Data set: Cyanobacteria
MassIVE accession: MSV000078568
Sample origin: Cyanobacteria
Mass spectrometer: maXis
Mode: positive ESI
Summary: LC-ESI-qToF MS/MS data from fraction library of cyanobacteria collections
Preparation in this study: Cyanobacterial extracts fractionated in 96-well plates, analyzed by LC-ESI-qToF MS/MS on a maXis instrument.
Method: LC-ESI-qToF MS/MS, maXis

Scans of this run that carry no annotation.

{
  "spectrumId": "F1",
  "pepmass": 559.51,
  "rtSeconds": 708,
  "masses": [559.51, 352.91, 559.38, 158.96, 354.89, 226.95, 244.08, 424.90, 557.49, 156.14, 272.27, 488.79, 331.27, 303.27],
  "heights": [1.00, 0.18, 0.16, 0.14, 0.14, 0.10, 0.08, 0.08, 0.08, 0.08, 0.08, 0.08, 0.07, 0.07]
}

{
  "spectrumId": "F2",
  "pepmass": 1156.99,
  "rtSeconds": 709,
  "masses": [494.56, 226.95, 495.57, 498.91, 496.57, 362.93, 566.89, 1157.00, 888.46, 686.43, 344.04, 498.26, 885.06, 437.15],
  "heights": [1.00, 0.24, 0.21, 0.18, 0.14, 0.07, 0.07, 0.07, 0.06, 0.06, 0.06, 0.06, 0.06, 0.05]
}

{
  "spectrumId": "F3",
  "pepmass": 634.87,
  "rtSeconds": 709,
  "masses": [226.99, 362.98, 158.99, 430.98, 632.61, 294.98, 498.98, 536.66, 200.02, 211.62, 632.53, 615.69, 227.99, 409.35],
  "heights": [1.00, 0.83, 0.80, 0.51, 0.16, 0.14, 0.13, 0.13, 0.11, 0.10, 0.10, 0.09, 0.09, 0.09]
}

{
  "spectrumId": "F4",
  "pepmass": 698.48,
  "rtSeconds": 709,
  "masses": [226.99, 698.59, 430.98, 158.99, 566.98, 362.98, 634.97, 696.74, 685.53, 566.82, 494.66, 498.97, 69.73, 82.11],
  "heights": [1.00, 0.79, 0.44, 0.36, 0.35, 0.27, 0.19, 0.16, 0.14, 0.13, 0.12, 0.12, 0.12, 0.12]
}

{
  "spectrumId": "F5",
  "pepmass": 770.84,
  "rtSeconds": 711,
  "masses": [226.99, 108.10, 430.98, 362.98, 566.97, 498.98, 634.97, 702.98, 703.98, 158.99, 109.09, 499.98, 770.67, 608.98],
  "heights": [1.00, 0.61, 0.60, 0.51, 0.46, 0.39, 0.34, 0.18, 0.11, 0.09, 0.09, 0.09, 0.08, 0.08]
}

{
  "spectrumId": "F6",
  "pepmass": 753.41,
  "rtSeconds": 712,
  "masses": [685.44, 709.39, 686.44, 710.39, 711.38, 712.39, 226.95, 362.92, 693.35, 750.53, 430.91, 158.97, 202.94, 751.58],
  "heights": [1.00, 0.81, 0.71, 0.62, 0.50, 0.46, 0.34, 0.30, 0.18, 0.14, 0.14, 0.13, 0.12, 0.12]
}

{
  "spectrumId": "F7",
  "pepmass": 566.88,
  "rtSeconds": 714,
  "masses": [226.95, 362.93, 158.96, 430.92, 566.62, 294.94, 431.93, 567.28, 498.89, 533.35, 282.32, 363.92, 200.68, 532.37],
  "heights": [1.00, 0.71, 0.50, 0.42, 0.23, 0.21, 0.15, 0.15, 0.11, 0.11, 0.11, 0.11, 0.10, 0.10]
}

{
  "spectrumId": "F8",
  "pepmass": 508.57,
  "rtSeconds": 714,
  "masses": [508.58, 371.17, 506.57, 254.28, 226.95, 212.23, 491.55, 221.04, 155.07, 235.00, 307.32, 246.96, 190.15, 282.32],
  "heights": [1.00, 0.21, 0.18, 0.14, 0.13, 0.09, 0.09, 0.09, 0.08, 0.08, 0.08, 0.07, 0.07, 0.07]
}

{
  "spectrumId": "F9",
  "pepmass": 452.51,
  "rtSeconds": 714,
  "masses": [452.52, 90.98, 107.97, 229.28, 450.50, 135.06, 371.17, 229.85, 366.42, 449.49, 158.97, 221.82, 226.96, 242.29],
  "heights": [1.00, 0.11, 0.10, 0.09, 0.08, 0.07, 0.07, 0.07, 0.07, 0.07, 0.06, 0.06, 0.06, 0.06]
}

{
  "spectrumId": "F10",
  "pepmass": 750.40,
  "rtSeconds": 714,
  "masses": [709.38, 710.39, 711.38, 226.95, 685.44, 712.38, 746.84, 362.94, 711.50, 747.84, 686.43, 693.36, 750.50, 748.85],
  "heights": [1.00, 0.62, 0.42, 0.31, 0.25, 0.23, 0.17, 0.13, 0.11, 0.10, 0.10, 0.09, 0.09, 0.09]
}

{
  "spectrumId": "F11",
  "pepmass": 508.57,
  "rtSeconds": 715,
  "masses": [508.58, 439.15, 256.30, 508.67, 284.29, 474.80, 443.58, 98.42, 226.96, 440.16, 274.22, 303.90, 445.04, 158.97],
  "heights": [1.00, 0.23, 0.16, 0.13, 0.12, 0.11, 0.11, 0.10, 0.10, 0.10, 0.09, 0.09, 0.09, 0.09]
}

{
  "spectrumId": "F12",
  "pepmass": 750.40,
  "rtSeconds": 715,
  "masses": [709.38, 226.95, 685.44, 712.38, 711.38, 710.39, 746.85, 750.51, 747.85, 362.92, 748.85, 227.95, 430.91, 406.56],
  "heights": [1.00, 0.31, 0.30, 0.29, 0.29, 0.28, 0.27, 0.26, 0.17, 0.16, 0.16, 0.15, 0.14, 0.13]
}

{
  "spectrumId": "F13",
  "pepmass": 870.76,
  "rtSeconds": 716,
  "masses": [226.95, 430.91, 498.91, 566.89, 362.93, 158.96, 770.85, 702.86, 871.07, 554.67, 803.55, 867.57, 153.35, 830.27],
  "heights": [1.00, 0.44, 0.19, 0.16, 0.16, 0.16, 0.15, 0.14, 0.12, 0.11, 0.11, 0.11, 0.10, 0.10]
}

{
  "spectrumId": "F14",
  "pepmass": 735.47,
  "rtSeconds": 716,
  "masses": [226.95, 158.96, 430.91, 362.93, 498.92, 735.48, 733.55, 733.50, 228.95, 634.88, 702.86, 117.96, 566.88, 431.92],
  "heights": [1.00, 0.44, 0.38, 0.24, 0.20, 0.19, 0.14, 0.14, 0.13, 0.12, 0.12, 0.12, 0.12, 0.11]
}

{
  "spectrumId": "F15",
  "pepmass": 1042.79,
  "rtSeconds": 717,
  "masses": [226.95, 430.91, 906.82, 770.85, 362.92, 227.95, 770.84, 838.83, 634.86, 411.16, 702.87, 95.66, 500.91, 498.89],
  "heights": [1.00, 0.25, 0.25, 0.22, 0.22, 0.21, 0.20, 0.18, 0.11, 0.10, 0.10, 0.10, 0.10, 0.09]
}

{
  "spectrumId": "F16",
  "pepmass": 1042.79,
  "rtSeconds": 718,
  "masses": [430.91, 226.95, 498.90, 362.92, 906.83, 634.87, 770.85, 566.88, 685.43, 158.97, 363.93, 437.16, 109.08, 1042.82],
  "heights": [1.00, 0.42, 0.37, 0.33, 0.28, 0.24, 0.23, 0.18, 0.16, 0.16, 0.15, 0.13, 0.13, 0.12]
}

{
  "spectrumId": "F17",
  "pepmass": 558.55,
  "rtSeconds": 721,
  "masses": [558.56, 226.95, 216.92, 558.45, 420.88, 558.38, 325.18, 484.39, 302.00, 525.85, 493.32, 555.36, 445.35, 515.40],
  "heights": [1.00, 0.15, 0.14, 0.13, 0.13, 0.08, 0.08, 0.08, 0.07, 0.07, 0.07, 0.07, 0.07, 0.07]
}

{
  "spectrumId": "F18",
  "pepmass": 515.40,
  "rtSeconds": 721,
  "masses": [515.40, 483.38, 515.36, 484.33, 362.93, 471.36, 507.88, 515.75, 68.88, 264.93, 379.91, 261.14, 513.18, 301.88],
  "heights": [1.00, 0.20, 0.13, 0.08, 0.08, 0.07, 0.07, 0.07, 0.07, 0.07, 0.07, 0.07, 0.07, 0.06]
}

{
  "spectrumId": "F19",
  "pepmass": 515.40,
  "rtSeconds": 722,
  "masses": [515.40, 515.36, 483.38, 226.95, 483.30, 210.11, 158.97, 515.54, 484.38, 512.69, 242.93, 379.14, 263.13, 474.44],
  "heights": [1.00, 0.24, 0.15, 0.11, 0.09, 0.08, 0.07, 0.07, 0.07, 0.06, 0.06, 0.06, 0.06, 0.06]
}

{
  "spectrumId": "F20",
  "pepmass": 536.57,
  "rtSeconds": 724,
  "masses": [536.58, 284.29, 285.30, 534.56, 256.26, 284.32, 117.42, 226.95, 371.15, 508.54, 522.38, 533.42, 533.86, 420.46],
  "heights": [1.00, 0.15, 0.10, 0.07, 0.07, 0.07, 0.04, 0.04, 0.04, 0.03, 0.03, 0.03, 0.03, 0.03]
}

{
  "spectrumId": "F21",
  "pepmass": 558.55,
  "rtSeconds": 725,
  "masses": [558.56, 226.95, 555.85, 469.76, 558.49, 510.18, 216.92, 555.38, 199.56, 282.95, 277.09, 352.81, 362.96, 284.90],
  "heights": [1.00, 0.11, 0.07, 0.06, 0.06, 0.05, 0.05, 0.04, 0.04, 0.04, 0.04, 0.04, 0.04, 0.04]
}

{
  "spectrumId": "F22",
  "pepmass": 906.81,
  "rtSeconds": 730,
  "masses": [226.95, 770.84, 634.88, 430.91, 702.86, 362.93, 566.88, 294.94, 158.96, 498.90, 625.26, 903.55, 635.87, 227.96],
  "heights": [1.00, 0.44, 0.36, 0.34, 0.31, 0.30, 0.23, 0.19, 0.17, 0.16, 0.14, 0.11, 0.11, 0.10]
}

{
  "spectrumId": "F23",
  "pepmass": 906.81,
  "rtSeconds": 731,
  "masses": [226.95, 770.86, 634.88, 362.92, 702.86, 498.90, 566.88, 838.84, 430.91, 906.82, 294.94, 227.95, 158.96, 904.56],
  "heights": [1.00, 0.50, 0.41, 0.37, 0.36, 0.29, 0.26, 0.24, 0.23, 0.17, 0.16, 0.15, 0.12, 0.11]
}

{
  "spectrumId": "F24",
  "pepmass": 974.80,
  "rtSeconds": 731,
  "masses": [226.95, 362.93, 702.87, 430.91, 838.83, 566.89, 498.92, 158.96, 771.86, 840.84, 294.94, 634.87, 466.53, 770.84],
  "heights": [1.00, 0.49, 0.39, 0.34, 0.24, 0.22, 0.18, 0.15, 0.15, 0.15, 0.15, 0.13, 0.13, 0.13]
}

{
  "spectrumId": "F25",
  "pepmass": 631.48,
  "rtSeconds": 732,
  "masses": [362.93, 226.95, 430.91, 158.96, 498.90, 629.48, 631.53, 629.38, 631.48, 536.56, 599.40, 493.11, 554.82, 598.40],
  "heights": [1.00, 0.71, 0.56, 0.52, 0.23, 0.21, 0.16, 0.15, 0.15, 0.12, 0.11, 0.11, 0.11, 0.11]
}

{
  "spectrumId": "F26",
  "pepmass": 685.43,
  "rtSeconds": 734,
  "masses": [685.44, 226.95, 150.13, 685.29, 683.43, 149.10, 430.91, 685.56, 616.36, 242.93, 178.12, 297.28, 408.40, 612.98],
  "heights": [1.00, 0.04, 0.02, 0.02, 0.01, 0.01, 0.01, 0.01, 0.01, 0.01, 0.01, 0.01, 0.01, 0.01]
}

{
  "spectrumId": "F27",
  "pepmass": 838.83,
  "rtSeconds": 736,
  "masses": [226.95, 566.89, 702.86, 430.92, 362.93, 294.94, 770.86, 634.88, 467.54, 498.90, 703.87, 226.99, 838.65, 146.71],
  "heights": [1.00, 0.38, 0.34, 0.24, 0.20, 0.13, 0.10, 0.10, 0.08, 0.08, 0.07, 0.06, 0.06, 0.06]
}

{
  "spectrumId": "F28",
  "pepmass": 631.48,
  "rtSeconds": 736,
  "masses": [226.95, 362.93, 430.92, 158.96, 631.50, 498.91, 631.45, 631.46, 363.93, 309.17, 216.12, 628.42, 294.94, 431.92],
  "heights": [1.00, 0.73, 0.71, 0.59, 0.53, 0.17, 0.10, 0.08, 0.08, 0.08, 0.08, 0.08, 0.08, 0.08]
}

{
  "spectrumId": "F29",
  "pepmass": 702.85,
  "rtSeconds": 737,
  "masses": [430.92, 226.95, 158.96, 362.93, 498.91, 566.88, 431.92, 466.53, 278.12, 631.49, 374.17, 699.98, 49.07, 456.84],
  "heights": [1.00, 0.66, 0.39, 0.32, 0.17, 0.12, 0.11, 0.07, 0.06, 0.06, 0.06, 0.06, 0.05, 0.05]
}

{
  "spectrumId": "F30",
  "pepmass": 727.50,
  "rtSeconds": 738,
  "masses": [685.43, 686.43, 687.44, 226.95, 727.50, 658.39, 352.89, 727.45, 430.91, 688.44, 727.77, 725.60, 657.53, 569.80],
  "heights": [1.00, 0.70, 0.13, 0.12, 0.07, 0.05, 0.05, 0.05, 0.05, 0.04, 0.04, 0.04, 0.03, 0.03]
}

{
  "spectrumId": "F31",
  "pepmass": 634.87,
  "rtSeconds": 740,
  "masses": [362.92, 226.95, 430.91, 631.48, 632.49, 158.96, 536.58, 634.49, 558.55, 159.97, 363.93, 498.90, 294.94, 431.91],
  "heights": [1.00, 0.98, 0.95, 0.35, 0.34, 0.16, 0.12, 0.11, 0.10, 0.10, 0.10, 0.10, 0.09, 0.08]
}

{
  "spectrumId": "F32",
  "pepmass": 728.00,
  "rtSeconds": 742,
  "masses": [685.44, 686.44, 687.45, 728.00, 226.95, 388.86, 726.46, 362.93, 499.29, 499.90, 692.46, 425.99, 688.83, 259.09],
  "heights": [1.00, 0.50, 0.14, 0.12, 0.08, 0.05, 0.04, 0.04, 0.04, 0.04, 0.04, 0.04, 0.04, 0.03]
}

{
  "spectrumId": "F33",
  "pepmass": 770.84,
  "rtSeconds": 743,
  "masses": [226.95, 430.91, 362.93, 566.89, 498.90, 634.88, 431.92, 158.96, 499.91, 500.91, 770.85, 294.94, 363.93, 702.86],
  "heights": [1.00, 0.70, 0.62, 0.52, 0.49, 0.41, 0.14, 0.14, 0.10, 0.10, 0.09, 0.08, 0.07, 0.07]
}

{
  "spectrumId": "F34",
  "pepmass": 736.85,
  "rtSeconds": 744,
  "masses": [226.95, 430.91, 362.92, 498.90, 363.93, 494.57, 363.97, 224.32, 537.57, 574.93, 673.67, 566.88, 703.86, 227.95],
  "heights": [1.00, 0.35, 0.26, 0.19, 0.11, 0.11, 0.10, 0.09, 0.08, 0.08, 0.08, 0.08, 0.08, 0.07]
}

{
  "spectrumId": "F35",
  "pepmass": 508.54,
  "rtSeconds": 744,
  "masses": [508.54, 284.29, 256.26, 254.28, 257.26, 158.96, 439.16, 283.57, 508.47, 204.62, 424.45, 119.95, 313.33, 329.25],
  "heights": [1.00, 0.13, 0.09, 0.07, 0.06, 0.05, 0.04, 0.04, 0.04, 0.03, 0.03, 0.03, 0.03, 0.03]
}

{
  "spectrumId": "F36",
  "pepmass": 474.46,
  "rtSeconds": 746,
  "masses": [474.46, 472.48, 472.33, 474.31, 200.95, 226.95, 398.22, 471.32, 268.96, 474.53, 299.19, 250.18, 474.57, 227.96],
  "heights": [1.00, 0.21, 0.11, 0.09, 0.09, 0.07, 0.07, 0.06, 0.06, 0.05, 0.05, 0.05, 0.05, 0.05]
}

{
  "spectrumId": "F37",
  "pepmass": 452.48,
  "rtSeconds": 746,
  "masses": [452.48, 452.52, 228.23, 158.96, 295.93, 99.19, 450.17, 187.66, 216.92, 227.96, 182.92, 226.96, 261.02, 385.19],
  "heights": [1.00, 0.40, 0.20, 0.09, 0.08, 0.08, 0.07, 0.07, 0.07, 0.07, 0.07, 0.06, 0.06, 0.06]
}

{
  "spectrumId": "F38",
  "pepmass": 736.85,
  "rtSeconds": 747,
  "masses": [226.95, 430.91, 158.96, 362.92, 702.86, 736.53, 294.94, 623.51, 242.92, 488.66, 318.18, 566.34, 580.48, 227.95],
  "heights": [1.00, 0.44, 0.27, 0.27, 0.13, 0.11, 0.11, 0.11, 0.10, 0.10, 0.10, 0.10, 0.10, 0.09]
}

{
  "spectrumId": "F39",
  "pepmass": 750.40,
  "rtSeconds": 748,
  "masses": [709.38, 711.37, 710.38, 712.38, 158.97, 746.84, 430.91, 693.35, 750.54, 226.95, 747.84, 747.58, 352.90, 748.48],
  "heights": [1.00, 0.49, 0.49, 0.31, 0.19, 0.18, 0.15, 0.12, 0.12, 0.11, 0.11, 0.10, 0.10, 0.10]
}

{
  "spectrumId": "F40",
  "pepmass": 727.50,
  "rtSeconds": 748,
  "masses": [685.43, 686.43, 727.51, 362.92, 226.95, 703.44, 420.88, 498.90, 498.95, 687.44, 547.00, 632.29, 701.91, 388.85],
  "heights": [1.00, 0.51, 0.21, 0.12, 0.11, 0.10, 0.10, 0.09, 0.09, 0.08, 0.07, 0.07, 0.07, 0.07]
}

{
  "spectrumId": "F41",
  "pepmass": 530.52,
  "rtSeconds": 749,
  "masses": [530.53, 226.95, 158.96, 362.93, 430.92, 530.38, 530.43, 87.04, 498.90, 172.38, 90.98, 390.12, 510.00, 527.49],
  "heights": [1.00, 0.15, 0.07, 0.06, 0.06, 0.04, 0.04, 0.04, 0.04, 0.04, 0.04, 0.04, 0.04, 0.04]
}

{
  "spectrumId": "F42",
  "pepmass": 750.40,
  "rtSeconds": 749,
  "masses": [709.38, 710.38, 711.38, 430.92, 712.38, 226.95, 746.84, 362.92, 685.43, 747.85, 750.50, 467.53, 158.96, 212.67],
  "heights": [1.00, 0.57, 0.47, 0.24, 0.20, 0.19, 0.16, 0.13, 0.11, 0.11, 0.11, 0.09, 0.09, 0.08]
}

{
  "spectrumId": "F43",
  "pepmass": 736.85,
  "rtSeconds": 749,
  "masses": [226.95, 430.92, 736.50, 158.96, 362.93, 523.60, 498.91, 135.93, 360.17, 101.67, 657.14, 289.11, 438.17, 363.92],
  "heights": [1.00, 0.36, 0.20, 0.19, 0.18, 0.14, 0.13, 0.13, 0.12, 0.11, 0.11, 0.11, 0.11, 0.10]
}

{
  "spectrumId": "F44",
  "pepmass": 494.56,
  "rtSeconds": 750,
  "masses": [494.57, 226.95, 452.48, 158.96, 362.92, 430.92, 256.26, 448.18, 319.79, 240.28, 242.26, 246.12, 492.55, 272.30],
  "heights": [1.00, 0.12, 0.03, 0.03, 0.02, 0.02, 0.01, 0.01, 0.01, 0.01, 0.01, 0.01, 0.01, 0.01]
}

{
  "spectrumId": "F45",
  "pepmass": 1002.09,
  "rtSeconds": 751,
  "masses": [494.56, 226.95, 466.54, 216.92, 702.86, 467.54, 624.84, 495.56, 430.92, 634.88, 362.93, 498.89, 158.97, 441.35],
  "heights": [1.00, 0.46, 0.44, 0.25, 0.21, 0.19, 0.19, 0.18, 0.17, 0.16, 0.16, 0.13, 0.13, 0.12]
}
